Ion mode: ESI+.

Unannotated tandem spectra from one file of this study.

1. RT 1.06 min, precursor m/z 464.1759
135.0439 = 1000

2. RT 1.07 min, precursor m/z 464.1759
69.0335 = 42; 79.0542 = 78; 135.0439 = 1000

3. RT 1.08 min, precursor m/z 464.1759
135.0439 = 1000

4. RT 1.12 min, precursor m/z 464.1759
79.0542 = 71; 105.0334 = 50; 135.0439 = 1000

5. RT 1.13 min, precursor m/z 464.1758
135.0439 = 1000

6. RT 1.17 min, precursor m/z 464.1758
135.0439 = 1000

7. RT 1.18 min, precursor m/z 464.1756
135.0439 = 1000; 221.1227 = 49

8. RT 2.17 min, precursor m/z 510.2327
131.0851 = 62; 157.0643 = 57; 159.0800 = 76; 174.0677 = 71; 175.0751 = 45; 189.0907 = 462; 191.1060 = 62; 201.0909 = 177; 219.1013 = 1000

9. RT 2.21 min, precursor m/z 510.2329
189.0909 = 104; 215.1970 = 174; 219.1014 = 1000

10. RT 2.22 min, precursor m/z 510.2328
189.0906 = 47; 215.1913 = 181; 219.1014 = 1000

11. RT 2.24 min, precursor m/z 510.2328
58.9272 = 71; 93.9625 = 88; 189.0907 = 364; 201.0898 = 101; 217.9032 = 87; 219.1014 = 1000; 221.1409 = 96; 235.8693 = 83

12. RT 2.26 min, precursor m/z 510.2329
51.9007 = 80; 93.9122 = 68; 197.2475 = 74; 215.2068 = 421; 219.1015 = 1000; 248.8560 = 80; 327.1576 = 73; 342.7667 = 83

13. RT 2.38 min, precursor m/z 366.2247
62.0620 = 76; 77.9117 = 71; 105.0592 = 75; 221.1289 = 108; 343.6541 = 87; 366.2242 = 1000

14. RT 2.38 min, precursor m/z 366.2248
69.9591 = 791; 71.0524 = 840; 136.1485 = 839; 181.1862 = 875; 221.1321 = 890; 272.7615 = 1000

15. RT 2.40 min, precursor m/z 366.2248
94.5105 = 120; 366.2247 = 1000

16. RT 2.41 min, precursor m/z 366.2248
50.0856 = 29; 51.6096 = 31; 61.5789 = 34; 62.7560 = 33; 109.1617 = 32; 116.7646 = 29; 134.9151 = 29; 177.6638 = 34; 218.0476 = 104; 340.4757 = 31; 366.2244 = 1000

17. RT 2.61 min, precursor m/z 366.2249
80.0159 = 68; 127.9636 = 71; 156.9395 = 70; 162.0720 = 86; 221.1354 = 100; 316.7294 = 73; 339.8416 = 78; 366.2242 = 1000

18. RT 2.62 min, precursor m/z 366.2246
221.1107 = 27; 221.1333 = 29; 317.9505 = 23; 348.2172 = 29; 366.2243 = 1000

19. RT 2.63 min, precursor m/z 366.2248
51.4189 = 15; 52.2267 = 15; 114.8076 = 14; 149.4684 = 14; 163.0409 = 15; 202.2635 = 14; 216.3389 = 34; 216.3628 = 34; 297.4271 = 14; 348.2144 = 23; 366.2245 = 1000

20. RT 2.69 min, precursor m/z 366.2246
56.7419 = 678; 71.4710 = 632; 86.6158 = 742; 96.1719 = 684; 135.1944 = 655; 138.4367 = 655; 152.4699 = 762; 181.8282 = 706; 217.8197 = 617; 221.1210 = 1000; 309.6577 = 729

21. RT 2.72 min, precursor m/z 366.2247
78.9368 = 8; 218.0480 = 14; 305.9731 = 7; 348.2149 = 11; 366.2246 = 1000

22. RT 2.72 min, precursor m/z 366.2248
278.1726 = 8; 348.2146 = 11; 366.2245 = 1000

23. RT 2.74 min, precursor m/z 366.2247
278.1728 = 11; 348.2131 = 8; 366.2245 = 1000

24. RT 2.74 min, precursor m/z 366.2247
218.0432 = 8; 348.2136 = 14; 366.2246 = 1000

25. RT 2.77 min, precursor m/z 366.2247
218.0403 = 5; 218.0607 = 6; 348.2143 = 6; 366.2246 = 1000

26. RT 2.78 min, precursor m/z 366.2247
106.0244 = 235; 107.9226 = 240; 221.1396 = 203; 330.1634 = 208; 366.2239 = 1000

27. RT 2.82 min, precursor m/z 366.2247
55.8658 = 521; 57.4668 = 464; 60.8477 = 572; 65.7357 = 512; 76.7992 = 582; 89.5660 = 622; 104.1731 = 564; 106.4984 = 622; 119.6322 = 584; 134.8427 = 598; 160.5487 = 686; 221.1361 = 562; 336.4879 = 584; 366.2220 = 1000

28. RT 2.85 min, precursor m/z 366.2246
67.8916 = 8; 90.8763 = 8; 97.9876 = 7; 187.0285 = 8; 361.8270 = 9; 366.2246 = 1000

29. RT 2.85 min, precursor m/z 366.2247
216.3593 = 13; 304.2476 = 5; 366.2246 = 1000

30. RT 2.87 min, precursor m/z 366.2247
108.8559 = 14; 127.8289 = 15; 221.1317 = 17; 277.3232 = 15; 366.2243 = 1000

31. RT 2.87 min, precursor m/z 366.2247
61.9886 = 8; 98.9483 = 9; 119.0216 = 7; 156.0399 = 9; 366.2246 = 1000

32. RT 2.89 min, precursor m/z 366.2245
89.8681 = 26; 92.9382 = 35; 119.0507 = 25; 246.9872 = 29; 366.2249 = 1000

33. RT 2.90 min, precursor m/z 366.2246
74.0221 = 11; 316.1534 = 14; 366.2244 = 1000

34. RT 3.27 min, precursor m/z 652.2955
67.0543 = 234; 69.0334 = 168; 79.0543 = 331; 81.0335 = 283; 91.0544 = 373; 93.0698 = 177; 95.0128 = 586; 95.0491 = 402; 103.0543 = 146; 105.0699 = 1000; 107.0853 = 146; 117.0703 = 151; 119.0854 = 279; 129.0699 = 178; 131.0853 = 151; 133.0648 = 356; 142.0776 = 133; 143.0855 = 142; 145.0643 = 156; 147.0804 = 143; 155.0853 = 179; 157.1015 = 139; 159.0804 = 140; 161.0595 = 455; 165.0699 = 131; 169.1016 = 183; 179.0853 = 131; 209.0959 = 145

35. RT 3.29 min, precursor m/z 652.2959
55.0181 = 81; 67.0542 = 283; 69.0335 = 105; 79.0542 = 388; 81.0335 = 308; 81.0697 = 80; 91.0543 = 420; 93.0699 = 103; 95.0127 = 766; 95.0489 = 398; 97.0286 = 97; 103.0540 = 101; 105.0698 = 1000; 107.0492 = 109; 119.0857 = 369; 128.0620 = 100; 129.0695 = 154; 131.0850 = 112; 133.0649 = 315; 143.0848 = 200; 145.0652 = 184; 155.0847 = 86; 159.0802 = 92; 161.0593 = 436; 169.1009 = 88; 171.0797 = 90; 179.0864 = 81; 195.0814 = 129

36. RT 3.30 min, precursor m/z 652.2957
81.0334 = 59; 95.0128 = 167; 95.0491 = 258; 97.0286 = 69; 121.1013 = 64; 133.0649 = 85; 147.0798 = 50; 149.0963 = 54; 159.0808 = 79; 161.0597 = 1000; 175.0752 = 229; 185.0964 = 52; 187.0755 = 136; 197.0965 = 141; 209.0966 = 55; 211.1134 = 50; 213.0892 = 45; 215.1061 = 58; 237.1261 = 45; 239.1065 = 48; 243.1007 = 59; 263.1083 = 59; 304.2429 = 53; 305.1545 = 49; 313.1801 = 48; 391.1896 = 73; 409.2009 = 321; 455.2060 = 47

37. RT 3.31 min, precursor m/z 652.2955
69.0699 = 58; 81.0336 = 184; 95.0128 = 351; 95.0492 = 309; 97.0288 = 65; 105.0698 = 283; 107.0857 = 71; 119.0855 = 91; 133.0648 = 245; 133.1013 = 88; 135.0804 = 55; 147.0804 = 147; 149.0604 = 55; 159.0806 = 87; 161.0595 = 1000; 169.1015 = 65; 171.0801 = 54; 173.0954 = 57; 175.0754 = 87; 185.0961 = 70; 187.0742 = 69; 197.0963 = 182; 209.0980 = 55; 211.1111 = 60; 221.1219 = 54; 225.0891 = 54; 235.1124 = 71; 263.1055 = 73

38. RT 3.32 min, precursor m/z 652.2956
67.0541 = 101; 69.0336 = 128; 79.0542 = 292; 81.0330 = 122; 91.0542 = 388; 93.0696 = 107; 95.0128 = 644; 95.0491 = 324; 97.0282 = 127; 103.0547 = 93; 105.0699 = 1000; 117.0699 = 128; 119.0855 = 136; 121.0648 = 97; 129.0698 = 94; 133.0648 = 138; 141.0684 = 102; 142.0773 = 107; 143.0853 = 98; 145.0651 = 111; 155.0854 = 89; 159.0811 = 131; 161.0597 = 336; 167.0853 = 100; 179.0850 = 102; 181.1015 = 115; 197.0970 = 90; 221.1331 = 125

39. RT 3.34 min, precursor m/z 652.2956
69.0702 = 72; 81.0332 = 89; 95.0129 = 407; 95.0493 = 375; 105.0700 = 255; 119.0852 = 105; 133.0652 = 304; 145.1004 = 110; 148.8105 = 81; 157.1015 = 76; 159.0804 = 105; 161.0596 = 1000; 185.1345 = 72; 207.1179 = 88; 211.1107 = 104; 235.1122 = 282; 241.2990 = 71; 251.8549 = 85; 455.8844 = 71

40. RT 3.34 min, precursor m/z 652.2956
70.9156 = 49; 95.0130 = 225; 95.0490 = 97; 97.0287 = 61; 105.0704 = 84; 133.0651 = 120; 153.0910 = 69; 161.0594 = 1000; 163.0758 = 70; 175.0758 = 91; 187.0745 = 67; 197.0961 = 116; 209.0593 = 50; 239.1095 = 66; 243.1001 = 58; 281.1170 = 64; 304.2539 = 95; 409.2022 = 305; 490.7276 = 56; 566.9130 = 68

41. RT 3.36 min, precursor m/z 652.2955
50.0428 = 85; 95.0130 = 125; 95.0492 = 138; 111.0206 = 88; 161.0596 = 1000; 187.0755 = 133; 304.2471 = 191; 409.1992 = 136; 493.4206 = 86

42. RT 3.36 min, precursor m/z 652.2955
87.9590 = 99; 95.0128 = 168; 95.0489 = 193; 97.0279 = 161; 105.0696 = 198; 133.0650 = 151; 159.0797 = 122; 161.0598 = 1000; 169.1000 = 128; 209.0956 = 151; 215.0405 = 128; 221.1219 = 155; 262.0020 = 140; 340.9400 = 117; 357.8451 = 147; 578.4576 = 125

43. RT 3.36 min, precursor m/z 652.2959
67.9464 = 140; 73.9877 = 161; 79.0541 = 275; 81.0334 = 170; 90.0203 = 139; 91.0542 = 220; 95.0128 = 211; 95.0491 = 565; 96.9187 = 146; 105.0698 = 1000; 107.0488 = 153; 117.0691 = 180; 119.0854 = 177; 128.0627 = 162; 133.0642 = 272; 143.0850 = 202; 161.0596 = 333; 221.1324 = 193; 609.1630 = 162

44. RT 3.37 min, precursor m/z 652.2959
61.0430 = 96; 83.0085 = 103; 95.0128 = 120; 95.0495 = 129; 104.0389 = 90; 121.0655 = 100; 121.1006 = 117; 161.0602 = 1000; 304.2433 = 100; 409.2001 = 111

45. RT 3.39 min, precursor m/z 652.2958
67.0546 = 259; 91.0541 = 229; 95.0127 = 352; 103.0062 = 191; 105.0702 = 1000; 133.0641 = 259; 158.8366 = 193

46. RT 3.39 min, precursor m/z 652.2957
58.0079 = 137; 161.0591 = 1000; 187.0749 = 148; 304.2661 = 185; 409.1984 = 175

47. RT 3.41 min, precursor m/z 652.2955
76.9234 = 139; 95.0127 = 200; 133.0643 = 182; 161.0592 = 1000; 247.8099 = 151; 449.0855 = 174; 492.1764 = 160

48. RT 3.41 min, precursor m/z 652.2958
80.9758 = 171; 110.8653 = 187; 112.1145 = 191; 161.0600 = 1000; 175.0751 = 223; 243.9600 = 180; 304.2434 = 303; 409.2023 = 393; 424.1558 = 208

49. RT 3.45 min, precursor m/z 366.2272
109.0647 = 148; 135.0800 = 99; 151.0752 = 1000; 173.0967 = 148; 181.1012 = 73; 199.1123 = 230; 209.0960 = 601; 211.1125 = 86; 223.1123 = 59; 225.1272 = 64; 227.1063 = 264; 267.1740 = 83; 277.1585 = 92; 285.1844 = 99; 295.1689 = 363; 313.1797 = 174

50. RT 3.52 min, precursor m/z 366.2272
107.0851 = 44; 109.0645 = 160; 135.0798 = 95; 147.0799 = 53; 151.0752 = 1000; 171.1164 = 42; 173.0958 = 127; 181.0993 = 43; 197.0955 = 45; 199.1118 = 221; 209.0958 = 573; 211.1100 = 46; 227.1062 = 247; 267.1739 = 90; 277.1564 = 72; 285.1841 = 99; 295.1691 = 391; 313.1795 = 153

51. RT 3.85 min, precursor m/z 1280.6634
95.0858 = 110; 97.0288 = 242; 99.0439 = 105; 109.0281 = 715; 111.0445 = 390; 119.0859 = 158; 127.0390 = 1000; 129.0547 = 644; 145.0500 = 206; 147.1175 = 105; 162.1583 = 106; 169.0507 = 176; 187.0602 = 478; 191.1788 = 214; 203.1796 = 167; 205.0707 = 530; 553.5613 = 112
